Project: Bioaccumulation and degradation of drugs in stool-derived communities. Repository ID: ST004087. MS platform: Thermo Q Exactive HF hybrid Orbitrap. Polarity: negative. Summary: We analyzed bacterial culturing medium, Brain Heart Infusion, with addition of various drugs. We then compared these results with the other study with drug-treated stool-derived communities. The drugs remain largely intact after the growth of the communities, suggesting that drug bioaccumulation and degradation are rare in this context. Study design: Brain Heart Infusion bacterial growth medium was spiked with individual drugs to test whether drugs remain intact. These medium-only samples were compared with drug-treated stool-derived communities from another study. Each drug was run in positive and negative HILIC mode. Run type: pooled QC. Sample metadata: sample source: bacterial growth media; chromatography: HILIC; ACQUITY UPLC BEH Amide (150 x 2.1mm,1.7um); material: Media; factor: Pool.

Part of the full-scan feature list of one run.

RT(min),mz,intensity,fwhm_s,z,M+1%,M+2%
0.77,303.125,4.6e5,3,-,-,-
0.77,290.034,3.4e5,6,-,-,-
0.77,147.026,3.2e5,5,-,-,-
0.77,127.000,3.0e5,9,-,-,-
0.77,321.018,1.6e5,27,-,-,-
0.77,145.031,1.6e5,3,-,-,-
0.77,274.986,1.5e5,10,-,-,-
0.77,152.996,1.5e5,13,-,-,-
0.77,87.044,1.1e6,2,-,-,-
0.77,94.994,1.0e6,7,-,-,-
0.77,250.109,8.5e5,3,1,17,-
0.77,230.960,3.0e5,2,-,-,-
0.77,303.084,2.9e5,8,-,-,-
0.77,159.007,2.4e5,6,-,-,-
0.77,386.198,1.8e5,3,-,-,-
0.77,91.054,1.8e5,5,-,-,-
0.77,209.093,1.7e5,4,-,-,-
0.77,317.078,1.5e5,3,-,-,-
0.77,205.029,1.3e5,13,-,-,-
0.77,134.864,1.3e5,3,-,-,-
0.78,253.002,1.4e6,3,1,11,-
0.78,216.930,4.7e5,2,-,-,-
0.78,411.103,4.0e5,3,-,-,-
0.78,173.056,2.2e5,2,-,-,-
0.78,182.387,1.5e5,4,-,-,-
0.79,317.125,3.0e5,4,-,-,-
0.79,358.167,2.9e5,2,-,-,-
0.79,325.141,2.6e5,6,-,-,-
0.79,166.050,1.7e5,8,-,-,-
0.79,345.921,1.4e5,3,-,-,-
0.79,302.144,1.3e5,4,-,-,-
0.80,255.135,6.2e5,4,-,-,-
0.80,232.119,4.8e5,3,-,-,-
0.80,208.061,4.5e5,6,-,-,-
0.80,189.040,3.8e5,6,-,-,-
0.80,138.055,3.5e5,13,-,-,-
0.80,496.283,3.3e5,3,-,-,-
0.80,195.077,2.9e5,3,-,-,-
0.80,237.040,2.6e5,5,-,-,-
0.80,246.078,2.4e5,7,-,-,-
0.80,491.252,2.3e5,5,-,-,-
0.80,132.867,2.0e5,6,-,-,-
0.80,154.050,1.9e5,7,-,-,-
0.80,240.088,1.8e5,4,-,-,-
0.80,245.049,1.5e5,3,-,-,-
0.80,348.170,1.5e5,4,-,-,-
0.80,145.050,1.4e6,8,1,8,-
0.80,376.156,9.9e5,3,1,19,-
0.80,153.041,6.2e5,3,-,-,-
0.80,219.059,6.0e5,4,1,20,33
0.80,362.141,4.4e5,2,1,32,-
0.80,184.079,4.3e5,4,-,-,-
0.80,156.030,4.1e5,2,-,-,-
0.80,366.166,3.4e5,3,-,-,-
0.80,467.097,3.2e5,3,-,-,-
0.80,297.075,2.9e5,4,-,-,-
0.80,241.041,1.5e5,4,-,-,-
0.80,383.128,1.3e5,3,-,-,-
0.81,309.101,1.4e6,3,1,16,-
0.81,329.013,7.7e5,5,-,-,-
0.81,389.154,6.7e5,3,-,-,-
0.81,201.088,6.2e5,4,-,-,-
0.81,251.070,5.2e5,6,-,-,-
0.81,324.010,3.6e5,4,-,-,-
0.81,197.056,3.4e5,3,-,-,-
0.81,283.007,3.2e5,4,-,-,-
0.81,187.061,3.0e5,6,-,-,-
0.81,509.209,2.9e5,3,-,-,-
0.81,227.089,2.8e5,4,-,-,-
0.81,354.082,2.3e5,2,-,-,-
0.81,394.198,2.2e5,4,-,-,-
0.81,441.168,2.1e5,4,-,-,-
0.81,157.014,2.1e5,6,-,-,-
0.81,370.016,2.0e5,5,-,-,-
0.81,272.114,2.0e5,6,-,-,-
0.81,311.125,1.9e5,3,-,-,-
0.81,184.038,1.8e5,4,-,-,-
0.81,308.955,1.8e5,3,-,-,-
0.81,372.182,1.8e5,3,-,-,-
0.81,94.029,1.6e5,6,-,-,-
0.81,218.997,1.5e5,5,-,-,-
0.82,301.141,1.1e6,5,-,-,-
0.82,331.156,7.1e5,2,-,-,-
0.82,112.016,5.6e5,4,-,-,-
0.82,328.157,5.0e5,2,-,-,-
0.82,357.167,5.0e5,4,-,-,-
0.82,295.109,4.8e5,3,-,-,-
0.82,257.078,3.5e5,5,-,-,-
0.82,420.182,2.9e5,3,-,-,-
0.82,217.108,2.9e5,3,-,-,-
0.82,171.029,2.9e5,5,-,-,-
0.82,269.151,2.8e5,8,-,-,-
0.82,233.012,2.7e5,5,-,-,-
0.82,266.115,2.7e5,3,-,-,-
0.82,410.210,2.7e5,3,-,-,-
0.82,255.018,2.4e5,2,-,-,-
0.82,169.017,2.3e5,4,-,-,-
0.82,427.224,2.2e5,2,-,-,-
0.82,165.019,2.1e5,7,-,-,-
0.82,413.209,2.0e5,4,-,-,-
0.82,260.078,1.9e5,3,-,-,-
0.82,267.010,1.8e5,11,-,-,-
0.82,229.083,1.7e5,8,-,-,-
0.82,179.034,1.7e5,5,-,-,-
0.82,345.135,1.7e5,4,-,-,-
0.82,183.780,1.6e5,4,-,-,-
0.82,152.071,1.5e5,5,-,-,-
0.82,315.156,1.4e5,9,-,-,-
0.82,216.087,1.4e6,7,1,12,-
0.82,480.172,1.1e6,3,1,22,-
0.82,84.950,1.1e6,9,-,-,-
0.82,151.006,8.9e5,5,-,-,-
0.82,243.135,8.7e5,5,1,16,-
0.82,374.144,8.5e5,4,1,26,-
0.82,194.045,6.0e5,5,-,-,-
0.82,248.060,4.2e5,5,-,-,-
0.82,256.950,3.2e5,4,-,-,-
0.82,179.038,2.7e5,2,-,-,-
0.82,80.964,2.3e5,5,-,-,-
0.82,215.055,2.1e5,7,-,-,-
0.82,316.119,1.9e5,4,-,-,-
0.82,293.055,1.9e5,4,-,-,-
0.82,263.035,1.6e5,3,-,-,-
0.82,154.087,1.6e5,6,-,-,-
0.82,315.922,1.5e5,8,-,-,-
0.82,212.056,1.5e5,7,-,-,-
0.82,72.775,1.5e5,3,-,-,-
0.82,439.256,1.4e5,6,-,-,-
0.82,239.104,1.4e5,12,-,-,-
0.82,252.037,1.4e5,2,-,-,-
0.82,228.087,1.4e5,11,-,-,-
0.83,231.087,5.1e5,6,-,-,-
0.83,246.991,3.6e5,3,-,-,-
0.83,148.043,2.9e5,6,-,-,-
0.83,424.225,2.6e5,3,-,-,-
0.83,199.061,2.1e5,3,-,-,-
0.83,297.109,1.8e5,5,-,-,-
0.83,281.115,1.7e5,5,-,-,-
0.83,275.125,1.6e5,2,-,-,-
0.83,456.195,1.6e5,3,-,-,-
0.83,72.774,1.5e5,3,-,-,-
0.83,246.044,1.5e5,5,-,-,-
0.83,193.054,1.5e5,7,-,-,-
0.83,453.272,1.5e5,10,-,-,-
0.83,327.193,1.4e5,3,-,-,-
0.83,245.103,1.4e5,3,-,-,-
0.84,283.130,7.2e5,12,1,17,-
0.84,425.209,4.4e5,4,-,-,-
0.84,127.039,4.0e5,13,-,-,-
0.84,303.099,3.6e5,7,-,-,-
0.84,119.036,3.0e5,3,-,-,-
0.84,149.024,2.8e5,5,-,-,-
0.84,226.018,2.7e5,7,-,-,-
0.84,172.991,1.5e5,4,-,-,-
0.84,359.078,1.5e5,5,-,-,-
0.84,260.113,1.5e5,3,-,-,-
0.84,192.022,1.4e5,12,-,-,-
0.84,391.024,1.3e5,5,-,-,-
0.84,229.119,1.4e6,6,1,12,-
0.84,342.204,1.1e6,5,1,19,-
0.84,332.059,7.0e5,5,-,-,-
0.84,194.996,7.0e5,6,-,-,-
0.84,425.173,5.9e5,3,-,-,-
0.84,200.056,4.5e5,2,-,-,-
0.84,142.050,3.6e5,11,-,-,-
0.84,182.028,3.5e5,9,-,-,-
0.84,247.109,2.7e5,3,-,-,-
0.84,444.156,2.2e5,2,-,-,-
0.84,239.997,2.1e5,6,-,-,-
0.84,169.050,1.9e5,8,-,-,-
0.84,290.107,1.8e5,5,-,-,-
0.84,467.081,1.7e5,3,-,-,-
0.84,155.001,1.5e5,5,-,-,-
0.84,173.926,1.5e5,5,-,-,-
0.85,231.077,1.1e6,5,1,15,-
0.85,254.067,6.3e5,3,1,14,-
0.85,389.052,6.2e5,7,-,-,-
0.85,257.067,5.2e5,5,-,-,-
0.85,288.109,4.3e5,5,-,-,-
0.85,173.062,3.9e5,5,-,-,-
0.85,304.079,3.7e5,5,-,-,-
0.85,215.067,3.7e5,3,-,-,-
0.85,334.056,3.2e5,5,-,-,-
0.85,102.019,3.0e5,5,-,-,-
0.85,168.066,2.6e5,6,-,-,-
0.85,237.088,2.2e5,3,-,-,-
0.85,304.048,2.2e5,6,-,-,-
0.85,166.981,1.7e5,4,-,-,-
0.85,286.177,1.6e5,6,-,-,-
0.85,321.110,1.6e5,3,-,-,-
0.85,234.061,1.6e5,3,-,-,-
0.85,397.119,1.4e5,2,-,-,-
0.86,325.119,1.4e6,4,1,22,-
0.86,277.060,7.8e5,6,-,-,-
0.86,262.096,4.2e5,5,-,-,-
0.86,186.077,3.8e5,9,-,-,-
0.86,276.112,3.6e5,9,-,-,-
0.86,167.034,2.3e5,8,-,-,-
0.86,143.045,2.2e5,5,-,-,-
0.86,274.130,2.1e5,3,-,-,-
